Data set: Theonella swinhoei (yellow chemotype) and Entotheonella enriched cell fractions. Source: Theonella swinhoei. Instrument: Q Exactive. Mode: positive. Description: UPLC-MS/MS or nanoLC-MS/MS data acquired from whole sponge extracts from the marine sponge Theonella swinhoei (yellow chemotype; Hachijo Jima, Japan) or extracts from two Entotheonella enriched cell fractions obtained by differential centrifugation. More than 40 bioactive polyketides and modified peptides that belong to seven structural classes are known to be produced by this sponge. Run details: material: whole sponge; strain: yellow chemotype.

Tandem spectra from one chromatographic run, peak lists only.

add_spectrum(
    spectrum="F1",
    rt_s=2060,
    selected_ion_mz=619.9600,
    peaks=[
    (564.3807,3),
    (563.3782,16),
    (558.4169,2),
    (505.3330,19),
    (495.8339,7),
    (477.8203,3),
    (448.2961,2),
    (447.2952,15),
    (389.2501,9),
    (367.2680,8),
    (356.0680,3),
    (318.9211,8),
    (313.2736,9),
    (313.1990,3),
    (309.2767,2),
    (309.2271,8),
    (307.2614,8),
    (299.0621,11),
    (295.1682,3),
    (291.2159,9),
    (240.1082,3),
    (239.1058,15),
    (234.1770,4),
    (233.1744,38),
    (194.1064,3),
    (193.1430,3),
    (177.1130,2),
    (176.1360,10),
    (175.1329,100),
    (173.1171,3),
    (159.1380,12),
    (158.1255,4),
    (157.1221,48),
    (149.0238,5),
    (135.0804,3),
    (133.0860,16)
]
)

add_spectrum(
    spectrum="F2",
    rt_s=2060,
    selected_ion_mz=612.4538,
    peaks=[
    (367.2695,8),
    (362.1382,6),
    (357.0667,7),
    (356.0696,7),
    (355.0691,12),
    (354.3360,7),
    (313.2733,6),
    (309.2265,6),
    (299.0611,10),
    (291.2159,10),
    (286.0100,5),
    (285.0095,15),
    (283.2816,7),
    (282.2790,28),
    (265.2517,12),
    (255.2319,5),
    (251.1852,6),
    (247.2420,18),
    (239.0947,6),
    (234.1777,8),
    (233.1745,43),
    (228.2038,8),
    (227.2005,40),
    (215.1646,5),
    (176.1364,11),
    (175.1328,100),
    (173.1174,6),
    (163.1482,5),
    (159.1377,11),
    (158.1260,5),
    (157.1223,48),
    (149.1324,8),
    (149.0234,5),
    (137.1069,5),
    (135.1170,10),
    (133.0860,8)
]
)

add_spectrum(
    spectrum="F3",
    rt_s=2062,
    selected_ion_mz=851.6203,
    peaks=[
    (834.6670,5),
    (419.3155,4),
    (359.0276,10),
    (355.0687,10),
    (347.1865,5),
    (329.1774,10),
    (313.2727,17),
    (307.2625,10),
    (301.1995,4),
    (300.0614,7),
    (299.2563,10),
    (299.0617,20),
    (285.0092,8),
    (235.0965,18),
    (233.1747,25),
    (227.1997,11),
    (215.1272,9),
    (195.0824,5),
    (184.0725,4),
    (179.1062,5),
    (177.1641,4),
    (177.1123,4),
    (176.1360,12),
    (175.1329,100),
    (173.0595,10),
    (168.0690,8),
    (167.0336,5),
    (159.1379,12),
    (158.1258,5),
    (157.1223,61),
    (149.0233,47),
    (133.0859,34),
    (129.0551,4),
    (123.1173,5),
    (121.1016,4),
    (118.0946,14)
]
)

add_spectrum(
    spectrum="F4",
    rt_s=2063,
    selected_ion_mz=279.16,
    peaks=[
    (263.2365,3),
    (245.2262,3),
    (197.0109,3),
    (180.0027,6),
    (179.0001,100),
    (177.0049,5),
    (161.9920,3),
    (160.9895,47),
    (158.9944,2),
    (150.0266,7),
    (149.0234,73),
    (136.9533,12),
    (123.1170,2),
    (118.9429,20),
    (116.9636,2),
    (109.1017,4),
    (97.1017,2),
    (95.0861,5),
    (90.9482,3),
    (83.0862,3),
    (81.0705,4),
    (69.0706,3)
]
)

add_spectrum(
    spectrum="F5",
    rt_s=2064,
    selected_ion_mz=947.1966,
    peaks=[
    (737.5084,5),
    (639.3383,4),
    (592.4414,4),
    (472.2336,4),
    (457.2606,4),
    (447.2936,4),
    (429.2329,15),
    (419.1162,4),
    (389.1590,10),
    (367.2676,4),
    (354.2073,5),
    (353.2673,4),
    (313.2732,20),
    (309.2268,4),
    (299.0607,9),
    (291.2164,9),
    (266.1212,4),
    (251.1853,8),
    (233.1745,36),
    (227.2003,9),
    (215.1633,4),
    (199.1692,4),
    (195.0824,11),
    (177.1635,11),
    (176.1367,11),
    (175.1329,100),
    (175.0750,4),
    (173.1321,4),
    (173.1177,5),
    (173.0598,10),
    (168.0692,10),
    (159.1379,14),
    (158.1259,5),
    (157.1223,55),
    (149.0234,12),
    (133.0860,15)
]
)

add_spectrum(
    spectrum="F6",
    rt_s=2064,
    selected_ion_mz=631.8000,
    peaks=[
    (367.2701,3),
    (353.2649,11),
    (309.2270,7),
    (291.2161,6),
    (251.1847,5),
    (234.1777,5),
    (233.1745,35),
    (233.1529,2),
    (215.1636,3),
    (176.1365,9),
    (175.1330,100),
    (173.1172,5),
    (159.1377,10),
    (158.1254,3),
    (157.1223,46),
    (133.0859,3)
]
)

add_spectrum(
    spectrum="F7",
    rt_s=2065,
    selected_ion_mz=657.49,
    peaks=[
    (621.4189,7),
    (614.4579,6),
    (613.4595,15),
    (612.4557,34),
    (563.3768,9),
    (553.3839,8),
    (505.3330,6),
    (462.1902,11),
    (447.2954,7),
    (430.2197,15),
    (429.2327,22),
    (416.1469,5),
    (390.1669,9),
    (389.1596,14),
    (358.1953,12),
    (355.0694,7),
    (353.2644,8),
    (325.2716,6),
    (313.2736,10),
    (309.2256,6),
    (307.2630,9),
    (299.0616,16),
    (291.2157,7),
    (285.0090,7),
    (264.0653,6),
    (233.1747,33),
    (228.2040,19),
    (227.2005,97),
    (195.0838,23),
    (176.1366,7),
    (175.1329,72),
    (167.0339,17),
    (159.1380,6),
    (157.1224,29),
    (150.0267,7),
    (149.0234,100)
]
)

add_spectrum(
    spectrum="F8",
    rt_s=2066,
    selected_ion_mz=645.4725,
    peaks=[
    (622.4218,7),
    (621.4165,22),
    (563.3701,14),
    (536.2666,3),
    (505.3344,20),
    (479.2303,3),
    (447.2927,12),
    (420.1808,4),
    (389.2492,12),
    (363.1442,4),
    (362.1389,13),
    (331.2089,4),
    (309.2265,3),
    (307.2622,3),
    (305.1026,3),
    (304.0991,9),
    (299.0608,14),
    (291.2167,3),
    (285.0092,3),
    (264.0649,12),
    (261.2196,3),
    (251.1844,4),
    (234.1767,3),
    (233.1742,36),
    (232.1143,3),
    (231.1166,6),
    (203.0921,3),
    (176.1358,9),
    (175.1329,100),
    (174.0716,8),
    (173.1170,4),
    (173.0717,11),
    (159.1379,11),
    (158.1263,3),
    (157.1223,49),
    (149.0232,9)
]
)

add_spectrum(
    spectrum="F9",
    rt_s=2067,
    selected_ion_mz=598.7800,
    peaks=[
    (596.4464,18),
    (563.3766,17),
    (505.3339,11),
    (483.3541,9),
    (478.2207,8),
    (447.2930,13),
    (430.2176,8),
    (425.3101,18),
    (389.2495,12),
    (367.2689,31),
    (359.0663,9),
    (358.2186,17),
    (358.0685,16),
    (357.0688,27),
    (356.0699,16),
    (355.0702,17),
    (353.2676,10),
    (349.2585,12),
    (314.2768,8),
    (313.2736,41),
    (309.2271,26),
    (307.2636,25),
    (301.0603,19),
    (300.0615,16),
    (299.0616,53),
    (291.2163,31),
    (287.0078,17),
    (286.0105,13),
    (285.0083,17),
    (283.2600,15),
    (282.2787,25),
    (265.2527,10),
    (256.2354,20),
    (255.2317,100),
    (251.1848,24),
    (247.2417,10)
]
)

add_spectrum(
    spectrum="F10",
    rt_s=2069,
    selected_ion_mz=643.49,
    peaks=[
    (621.4180,9),
    (563.3739,12),
    (537.2734,4),
    (505.3326,11),
    (479.2278,7),
    (478.2244,6),
    (447.2916,10),
    (425.3106,3),
    (420.1812,11),
    (389.2491,9),
    (367.2685,4),
    (363.1434,10),
    (362.1381,36),
    (309.2264,7),
    (305.1035,12),
    (304.0972,14),
    (299.0603,8),
    (291.2160,8),
    (264.0649,21),
    (255.2312,14),
    (247.0629,4),
    (234.1780,4),
    (233.1746,48),
    (232.1128,4),
    (231.1133,9),
    (227.2000,8),
    (203.0926,9),
    (202.0926,11),
    (176.1359,8),
    (175.1329,100),
    (174.0722,10),
    (173.1176,4),
    (173.0718,12),
    (159.1378,9),
    (157.1223,40),
    (133.0861,9)
]
)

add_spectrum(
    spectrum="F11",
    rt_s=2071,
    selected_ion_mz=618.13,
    peaks=[
    (563.3750,8),
    (505.3344,7),
    (447.2932,8),
    (425.3093,5),
    (389.2515,5),
    (367.2677,8),
    (362.1385,5),
    (355.0706,3),
    (349.2578,4),
    (320.2561,3),
    (313.2738,5),
    (309.2267,7),
    (307.2626,4),
    (304.0966,3),
    (300.0611,3),
    (299.0612,10),
    (291.2157,10),
    (285.0093,3),
    (264.0655,5),
    (251.1851,8),
    (239.1061,9),
    (234.1781,7),
    (233.1745,46),
    (227.1999,4),
    (215.1635,5),
    (193.1437,3),
    (177.1119,3),
    (176.1361,10),
    (175.1329,100),
    (173.1176,6),
    (169.0264,4),
    (159.1381,10),
    (158.1255,5),
    (157.1223,48),
    (149.0232,22),
    (133.0861,15)
]
)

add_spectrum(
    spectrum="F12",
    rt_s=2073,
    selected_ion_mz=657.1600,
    peaks=[
    (622.4207,4),
    (621.4192,9),
    (613.4601,3),
    (612.4564,9),
    (563.3766,12),
    (505.3341,12),
    (447.2921,10),
    (430.2237,4),
    (429.2326,6),
    (425.3116,7),
    (389.2494,7),
    (389.1609,4),
    (367.2683,8),
    (362.1382,6),
    (349.2576,5),
    (309.2271,7),
    (304.0969,4),
    (299.0618,7),
    (291.2164,11),
    (264.0652,7),
    (251.1851,8),
    (234.1779,7),
    (233.1746,47),
    (228.2039,6),
    (227.2005,37),
    (215.1639,6),
    (195.0840,6),
    (193.1439,3),
    (176.1364,11),
    (175.1329,100),
    (173.1174,6),
    (167.0341,4),
    (159.1380,9),
    (158.1257,5),
    (157.1224,42),
    (149.0234,27)
]
)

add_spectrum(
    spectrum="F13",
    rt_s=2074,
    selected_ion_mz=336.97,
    peaks=[
    (295.9273,6),
    (254.8884,21),
    (253.8800,4),
    (240.9090,2),
    (236.8778,14),
    (150.0267,11),
    (149.0234,100),
    (95.0861,2),
    (83.0862,2),
    (71.0863,5)
]
)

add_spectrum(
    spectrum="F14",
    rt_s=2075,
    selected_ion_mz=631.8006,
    peaks=[
    (426.3148,3),
    (397.4520,2),
    (367.2687,3),
    (364.2908,2),
    (309.2274,4),
    (305.7078,2),
    (291.2156,12),
    (282.2780,3),
    (251.1846,5),
    (234.1784,3),
    (233.1744,42),
    (227.2006,2),
    (176.1362,10),
    (175.1329,100),
    (173.1167,4),
    (159.1381,10),
    (158.1249,2),
    (157.1223,39),
    (133.0858,2)
]
)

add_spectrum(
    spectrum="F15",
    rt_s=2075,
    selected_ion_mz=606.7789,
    peaks=[
    (565.4921,27),
    (564.4891,73),
    (506.4191,18),
    (505.4136,61),
    (465.1865,4),
    (388.7023,3),
    (354.9620,3),
    (353.2639,4),
    (310.2788,4),
    (309.2768,23),
    (289.0562,3),
    (283.2626,21),
    (269.9446,3),
    (241.9691,3),
    (233.1735,4),
    (228.2038,5),
    (227.2003,100),
    (227.1795,5),
    (199.1692,5),
    (175.1327,39),
    (173.1168,4),
    (172.1407,3),
    (171.1378,78),
    (159.1379,4),
    (157.1222,22),
    (136.0449,2),
    (133.0861,6)
]
)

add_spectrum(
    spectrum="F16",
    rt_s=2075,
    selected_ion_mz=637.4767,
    peaks=[
    (581.2415,11),
    (563.3737,13),
    (549.1560,12),
    (525.1808,12),
    (522.3997,15),
    (503.3110,10),
    (502.4258,13),
    (389.2532,10),
    (313.2705,11),
    (311.6878,9),
    (310.2816,11),
    (309.2762,18),
    (308.1484,10),
    (299.0592,11),
    (278.9715,8),
    (233.1743,46),
    (228.2046,15),
    (227.2004,91),
    (199.1697,12),
    (180.9433,7),
    (176.1352,9),
    (175.1327,100),
    (171.1380,75),
    (159.1376,10),
    (157.1226,56),
    (145.0479,5),
    (135.8813,7),
    (133.0858,15)
]
)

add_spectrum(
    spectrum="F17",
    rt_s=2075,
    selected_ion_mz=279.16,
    peaks=[
    (263.2367,3),
    (245.2263,3),
    (197.0107,3),
    (180.0026,6),
    (179.0001,100),
    (177.0049,5),
    (161.9917,3),
    (160.9895,50),
    (158.9942,2),
    (150.0267,6),
    (149.0233,66),
    (136.9532,12),
    (131.9870,2),
    (123.1171,3),
    (118.9428,20),
    (116.9637,2),
    (109.1015,3),
    (97.1017,3),
    (95.0860,5),
    (90.9482,2),
    (83.0861,3),
    (81.0705,4),
    (69.0706,3)
]
)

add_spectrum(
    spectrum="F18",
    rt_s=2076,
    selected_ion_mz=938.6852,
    peaks=[
    (462.1885,7),
    (431.2295,8),
    (430.2356,28),
    (429.2332,100),
    (417.1544,5),
    (416.1461,13),
    (390.1631,7),
    (389.1602,26),
    (367.2681,6),
    (359.0302,4),
    (358.1939,7),
    (358.1459,3),
    (355.0691,3),
    (313.2724,9),
    (309.2266,5),
    (299.0606,11),
    (291.2165,3),
    (266.1204,13),
    (251.1846,3),
    (233.1745,21),
    (227.2002,3),
    (195.0839,30),
    (193.0685,7),
    (189.1642,2),
    (177.1637,6),
    (176.1362,7),
    (175.1329,82),
    (173.1321,3),
    (173.1176,5),
    (173.0600,5),
    (168.0687,2),
    (159.1381,13),
    (158.1255,3),
    (157.1224,44),
    (149.0234,14),
    (133.0859,13)
]
)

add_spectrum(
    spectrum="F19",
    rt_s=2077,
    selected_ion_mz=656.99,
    peaks=[
    (621.4198,9),
    (612.4591,11),
    (505.3329,9),
    (504.2747,7),
    (447.2954,7),
    (251.1859,6),
    (233.1752,52),
    (228.2044,6),
    (227.2005,59),
    (195.0838,11),
    (176.1363,8),
    (175.1330,100),
    (173.1184,4),
    (157.1223,35),
    (149.0234,23)
]
)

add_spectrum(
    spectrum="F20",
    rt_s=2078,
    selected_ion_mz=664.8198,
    peaks=[
    (592.4393,7),
    (563.3725,2),
    (495.2670,10),
    (421.1891,3),
    (420.1814,3),
    (418.9927,6),
    (363.1461,3),
    (362.1384,10),
    (359.0279,100),
    (355.0699,13),
    (354.2084,6),
    (342.9954,11),
    (341.0175,6),
    (324.9856,3),
    (314.2761,2),
    (313.2723,10),
    (309.2783,3),
    (307.2640,2),
    (305.1032,3),
    (304.0971,6),
    (299.0617,17),
    (285.0094,24),
    (264.0652,10),
    (260.1351,3),
    (239.0941,15),
    (233.1740,8),
    (231.1142,6),
    (225.0426,18),
    (202.0927,3),
    (184.0742,3),
    (176.1360,3),
    (175.1330,30),
    (173.0722,3),
    (167.0551,11),
    (157.1224,14),
    (149.0451,8)
]
)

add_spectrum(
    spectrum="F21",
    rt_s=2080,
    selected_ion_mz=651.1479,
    peaks=[
    (632.5466,6),
    (367.2696,7),
    (309.2787,10),
    (309.2285,7),
    (291.2159,6),
    (283.2634,7),
    (251.1841,7),
    (234.1778,5),
    (233.1746,38),
    (231.1591,3),
    (228.2039,2),
    (227.2004,28),
    (215.1643,4),
    (199.1682,3),
    (193.1435,2),
    (176.1363,12),
    (175.1328,100),
    (173.1174,4),
    (171.1380,25),
    (159.1377,8),
    (158.1259,4),
    (157.1223,43)
]
)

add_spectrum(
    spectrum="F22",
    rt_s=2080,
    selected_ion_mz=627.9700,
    peaks=[
    (412.4102,5),
    (408.1624,4),
    (406.1676,4),
    (392.3465,5),
    (359.0315,4),
    (355.0695,19),
    (313.2733,9),
    (299.0620,10),
    (285.0101,5),
    (284.2658,4),
    (283.2629,42),
    (282.2795,21),
    (265.2525,5),
    (233.1738,26),
    (228.2048,5),
    (227.2005,75),
    (225.0418,5),
    (223.0630,4),
    (184.0270,4),
    (176.1361,7),
    (175.1329,100),
    (173.1176,7),
    (169.1089,4),
    (159.1376,7),
    (157.1223,53),
    (150.8950,3),
    (138.1458,3),
    (133.0859,8)
]
)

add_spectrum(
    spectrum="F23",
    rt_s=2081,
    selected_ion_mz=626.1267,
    peaks=[
    (355.0696,7),
    (309.2283,5),
    (299.0606,8),
    (284.2680,5),
    (283.2629,49),
    (233.1746,32),
    (227.2003,56),
    (225.0418,4),
    (199.1692,5),
    (176.1359,10),
    (175.1329,100),
    (173.1172,5),
    (159.1377,6),
    (158.1255,4),
    (157.1225,48),
    (155.0480,3),
    (149.0232,4),
    (146.8871,3),
    (133.0861,5)
]
)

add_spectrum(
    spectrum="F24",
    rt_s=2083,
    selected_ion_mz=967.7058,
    peaks=[
    (963.2474,3),
    (950.6508,3),
    (896.4547,4),
    (756.6758,3),
    (721.8486,3),
    (458.2667,4),
    (457.2651,11),
    (456.8782,4),
    (429.2315,11),
    (416.1478,10),
    (402.2043,3),
    (389.1588,12),
    (313.2733,15),
    (310.1564,4),
    (309.2278,4),
    (299.0600,4),
    (291.2158,5),
    (259.1681,3),
    (251.1839,4),
    (234.1776,3),
    (233.1739,27),
    (195.0833,10),
    (189.1638,5),
    (177.1638,11),
    (176.1362,10),
    (175.1328,100),
    (173.1328,3),
    (173.1176,5),
    (173.0594,3),
    (169.0262,3),
    (159.1379,16),
    (158.1259,5),
    (157.1223,71),
    (155.1070,3),
    (149.0236,6),
    (135.1166,3)
]
)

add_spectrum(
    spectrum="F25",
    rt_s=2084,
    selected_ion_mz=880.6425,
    peaks=[
    (864.7208,3),
    (732.6346,4),
    (552.2212,3),
    (377.9550,3),
    (363.9410,14),
    (359.0275,4),
    (353.2625,4),
    (329.1776,7),
    (313.2735,19),
    (301.0608,3),
    (299.2575,3),
    (299.0609,12),
    (285.0088,4),
    (257.0774,7),
    (235.0960,4),
    (233.1745,12),
    (227.2004,100),
    (217.0859,4),
    (199.1693,81),
    (179.1069,3),
    (177.1638,7),
    (177.1122,6),
    (176.1361,7),
    (175.1329,54),
    (175.0752,3),
    (173.0597,4),
    (169.0260,21),
    (168.0682,6),
    (159.1377,7),
    (157.1223,32),
    (149.0236,20),
    (135.1171,4),
    (133.1017,4),
    (133.0859,27),
    (125.0002,25),
    (123.1172,4)
]
)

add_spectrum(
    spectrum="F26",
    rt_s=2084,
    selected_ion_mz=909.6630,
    peaks=[
    (880.7580,4),
    (639.3237,3),
    (592.4402,5),
    (447.3522,4),
    (363.9388,3),
    (359.0301,12),
    (354.2084,12),
    (337.9243,4),
    (313.2732,28),
    (309.2260,4),
    (309.1495,3),
    (300.0629,3),
    (299.0613,21),
    (285.0094,6),
    (239.2376,5),
    (233.1737,23),
    (195.0820,4),
    (190.0505,4),
    (189.1642,4),
    (184.0738,3),
    (177.1637,13),
    (176.1362,5),
    (175.1330,100),
    (173.1181,3),
    (173.0597,7),
    (169.0266,4),
    (168.0690,11),
    (167.0704,6),
    (159.1381,11),
    (157.1222,63),
    (151.0752,4),
    (149.0960,3),
    (149.0231,6),
    (137.1324,3),
    (135.0808,3),
    (133.0859,25)
]
)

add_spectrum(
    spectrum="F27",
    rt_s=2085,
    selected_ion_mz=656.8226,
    peaks=[
    (621.4175,6),
    (612.4560,13),
    (603.3857,3),
    (563.3763,6),
    (505.3345,6),
    (470.8055,4),
    (462.1886,4),
    (447.2928,5),
    (443.3409,3),
    (429.2324,7),
    (426.3090,4),
    (389.2495,4),
    (367.2692,12),
    (358.1963,3),
    (313.2732,6),
    (309.2246,7),
    (307.2622,4),
    (299.0613,4),
    (291.2159,15),
    (285.0064,3),
    (283.2616,3),
    (251.1848,6),
    (234.1774,7),
    (233.1746,56),
    (228.2044,4),
    (227.2006,44),
    (215.1649,3),
    (204.1528,3),
    (195.0833,6),
    (176.1359,11),
    (175.1328,100),
    (173.1177,4),
    (159.1381,7),
    (157.1220,43),
    (149.0233,17),
    (137.1068,4)
]
)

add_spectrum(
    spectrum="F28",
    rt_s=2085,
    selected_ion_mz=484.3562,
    peaks=[
    (482.4147,11),
    (482.3536,29),
    (482.2611,7),
    (440.3947,25),
    (439.3936,54),
    (427.8267,12),
    (426.8282,13),
    (425.8262,6),
    (425.1387,25),
    (422.8025,23),
    (362.1413,21),
    (353.2652,12),
    (329.1762,7),
    (313.2746,22),
    (304.0962,16),
    (279.0291,11),
    (264.0648,14),
    (257.9570,6),
    (257.0766,7),
    (256.2632,16),
    (233.1745,28),
    (232.1138,7),
    (228.2041,22),
    (227.2001,97),
    (213.0521,14),
    (205.9875,15),
    (203.0925,12),
    (184.0731,43),
    (177.1123,21),
    (175.1328,100),
    (174.0723,13),
    (173.0709,7),
    (169.0262,25),
    (157.1222,44),
    (157.0842,6),
    (149.0233,22)
]
)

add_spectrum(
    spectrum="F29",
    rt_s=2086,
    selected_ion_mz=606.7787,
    peaks=[
    (565.4909,6),
    (564.4895,23),
    (550.2523,2),
    (506.4174,7),
    (505.4140,24),
    (473.1259,3),
    (353.2646,7),
    (313.2742,5),
    (310.2818,5),
    (309.2784,37),
    (307.2625,3),
    (299.0601,10),
    (283.2629,42),
    (282.2779,2),
    (239.0947,8),
    (233.1744,15),
    (228.2033,9),
    (227.2004,100),
    (225.0419,7),
    (199.1693,13),
    (177.1122,3),
    (176.1360,3),
    (175.1329,54),
    (174.9923,8),
    (172.1415,6),
    (171.1378,90),
    (169.0261,7),
    (159.1378,3),
    (157.1225,28),
    (133.0860,18)
]
)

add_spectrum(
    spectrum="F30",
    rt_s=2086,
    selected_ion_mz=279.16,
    peaks=[
    (263.2365,3),
    (245.2260,3),
    (197.0106,3),
    (180.0025,6),
    (179.0000,100),
    (177.0050,5),
    (161.9908,2),
    (160.9894,47),
    (158.9942,2),
    (150.0266,6),
    (149.0233,66),
    (136.9532,12),
    (131.9870,2),
    (123.1171,2),
    (118.9428,18),
    (116.9637,2),
    (109.1015,4),
    (97.1016,3),
    (95.0860,5),
    (90.9482,3),
    (83.0861,3),
    (81.0705,5),
    (69.0706,3)
]
)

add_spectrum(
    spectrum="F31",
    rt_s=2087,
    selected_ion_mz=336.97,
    peaks=[
    (296.9327,2),
    (295.9272,10),
    (255.8901,3),
    (254.8883,38),
    (253.8799,7),
    (252.8933,3),
    (240.9091,5),
    (237.8794,2),
    (236.8778,30),
    (234.8824,2),
    (226.8934,4),
    (222.8987,3),
    (218.8668,3),
    (208.8831,3),
    (171.1379,4),
    (150.0267,11),
    (149.0234,100),
    (95.0861,2),
    (89.0603,2),
    (71.0863,5)
]
)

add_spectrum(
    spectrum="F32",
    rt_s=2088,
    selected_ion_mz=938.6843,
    peaks=[
    (462.1882,5),
    (444.2025,2),
    (431.2303,6),
    (430.2357,29),
    (429.2330,100),
    (417.1518,5),
    (416.1467,9),
    (414.2093,2),
    (390.1612,6),
    (389.1603,25),
    (373.1719,4),
    (358.1954,8),
    (358.1468,3),
    (357.1861,2),
    (356.1797,2),
    (355.3201,2),
    (313.2735,3),
    (299.0615,5),
    (266.1205,13),
    (233.1745,6),
    (196.0876,3),
    (195.0837,23),
    (193.0680,5),
    (176.1362,3),
    (175.1330,22),
    (173.0597,3),
    (159.1379,3),
    (157.1225,12),
    (149.0232,5),
    (139.0212,2),
    (133.0861,5)
]
)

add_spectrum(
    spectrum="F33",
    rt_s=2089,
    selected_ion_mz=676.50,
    peaks=[
    (463.1939,4),
    (462.1885,8),
    (431.2210,5),
    (430.2164,10),
    (390.1662,4),
    (389.1600,4),
    (381.0271,3),
    (358.1956,6),
    (313.2734,100),
    (309.2261,2),
    (307.2623,4),
    (299.0612,6),
    (257.2478,6),
    (239.2368,31),
    (233.1748,7),
    (227.2002,3),
    (221.2260,3),
    (195.0842,6),
    (175.1330,19),
    (157.1224,10),
    (149.0233,6)
]
)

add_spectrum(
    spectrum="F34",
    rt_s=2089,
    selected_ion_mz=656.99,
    peaks=[
    (621.4180,9),
    (613.4578,5),
    (612.4564,10),
    (563.3757,9),
    (506.3313,2),
    (505.3325,9),
    (447.2894,8),
    (430.2198,6),
    (429.2314,9),
    (425.3123,4),
    (389.2508,6),
    (367.2691,9),
    (355.0702,2),
    (349.2566,3),
    (309.2269,8),
    (307.2639,2),
    (299.0614,3),
    (291.2169,11),
    (283.2618,2),
    (251.1845,8),
    (234.1778,9),
    (233.1744,49),
    (231.1586,2),
    (228.2041,6),
    (227.2005,37),
    (215.1643,3),
    (195.0836,3),
    (176.1364,12),
    (175.1328,100),
    (173.1173,6),
    (159.1380,8),
    (158.1257,2),
    (157.1223,43),
    (149.0231,19),
    (137.1071,3)
]
)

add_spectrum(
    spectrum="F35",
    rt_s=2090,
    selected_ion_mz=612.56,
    peaks=[
    (367.2693,6),
    (362.1378,12),
    (357.0676,11),
    (356.0697,16),
    (355.0695,28),
    (354.3363,16),
    (313.2732,10),
    (309.2267,6),
    (300.0617,10),
    (299.0612,29),
    (291.2153,7),
    (287.0067,7),
    (286.0091,13),
    (285.0091,35),
    (283.2812,6),
    (282.2788,37),
    (265.2522,21),
    (264.0652,9),
    (255.2311,8),
    (251.1852,5),
    (248.2452,5),
    (247.2416,23),
    (239.0947,15),
    (233.1745,35),
    (228.2036,12),
    (227.2003,100),
    (177.1636,6),
    (176.1366,8),
    (175.1328,82),
    (167.0551,6),
    (163.1482,6),
    (159.1376,8),
    (157.1223,40),
    (149.1326,9),
    (135.1168,13),
    (133.0860,17)
]
)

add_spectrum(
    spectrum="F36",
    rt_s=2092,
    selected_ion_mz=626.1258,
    peaks=[
    (359.0299,6),
    (355.0692,11),
    (299.0625,7),
    (284.2647,11),
    (283.2631,74),
    (233.1741,26),
    (227.2007,65),
    (176.1362,6),
    (175.1329,100),
    (159.1382,7),
    (157.1221,42),
    (149.0245,5),
    (133.0859,12)
]
)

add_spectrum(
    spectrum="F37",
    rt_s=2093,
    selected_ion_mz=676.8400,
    peaks=[
    (484.1719,4),
    (462.1873,2),
    (444.4307,2),
    (430.2183,3),
    (390.1641,3),
    (389.1602,2),
    (362.1357,2),
    (358.1900,2),
    (355.7325,2),
    (342.0410,2),
    (331.2832,2),
    (313.2733,100),
    (307.2650,4),
    (299.0616,8),
    (257.2474,7),
    (239.2372,33),
    (233.1741,13),
    (227.2006,3),
    (195.0838,4),
    (175.1329,31),
    (157.1224,14),
    (149.0232,3)
]
)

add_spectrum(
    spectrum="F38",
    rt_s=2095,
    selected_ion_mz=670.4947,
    peaks=[
    (425.3108,2),
    (367.2677,4),
    (362.1374,2),
    (361.0265,8),
    (360.0277,5),
    (359.0266,10),
    (356.0699,2),
    (355.0706,4),
    (349.2565,2),
    (313.2741,2),
    (309.2267,8),
    (300.0610,5),
    (299.0610,9),
    (291.2156,10),
    (286.0090,2),
    (285.0096,8),
    (284.2652,5),
    (283.2629,29),
    (251.1851,7),
    (239.0951,5),
    (234.1779,5),
    (233.1748,41),
    (227.2005,33),
    (225.0425,3),
    (199.1695,3),
    (193.1434,2),
    (176.1365,13),
    (175.1329,100),
    (173.1175,6),
    (167.0553,2),
    (159.1379,10),
    (158.1258,6),
    (157.1223,46),
    (149.0235,14)
]
)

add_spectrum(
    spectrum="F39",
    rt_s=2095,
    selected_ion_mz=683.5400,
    peaks=[
    (458.2692,2),
    (457.2641,6),
    (401.2650,3),
    (360.0287,3),
    (359.0282,13),
    (355.2707,3),
    (355.0694,4),
    (354.2693,23),
    (353.2660,100),
    (299.0617,6),
    (285.0098,4),
    (239.0945,4),
    (233.1744,2),
    (227.2005,4),
    (225.0432,4),
    (195.0840,3),
    (175.1330,5),
    (167.0556,2),
    (149.0234,5)
]
)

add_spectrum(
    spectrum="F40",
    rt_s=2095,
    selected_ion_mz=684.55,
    peaks=[
    (583.3180,2),
    (458.2680,3),
    (457.2638,8),
    (416.1480,2),
    (401.2662,3),
    (389.1619,3),
    (373.2524,2),
    (362.1397,2),
    (361.0279,2),
    (360.0288,4),
    (359.0282,14),
    (355.2727,4),
    (355.0689,4),
    (354.2694,27),
    (353.2660,100),
    (313.2731,3),
    (299.0616,7),
    (285.0096,5),
    (264.0650,2),
    (239.0941,3),
    (233.1742,3),
    (227.2006,5),
    (225.0426,3),
    (195.0840,5),
    (175.1330,9),
    (167.0559,2),
    (157.1222,4),
    (149.0234,7)
]
)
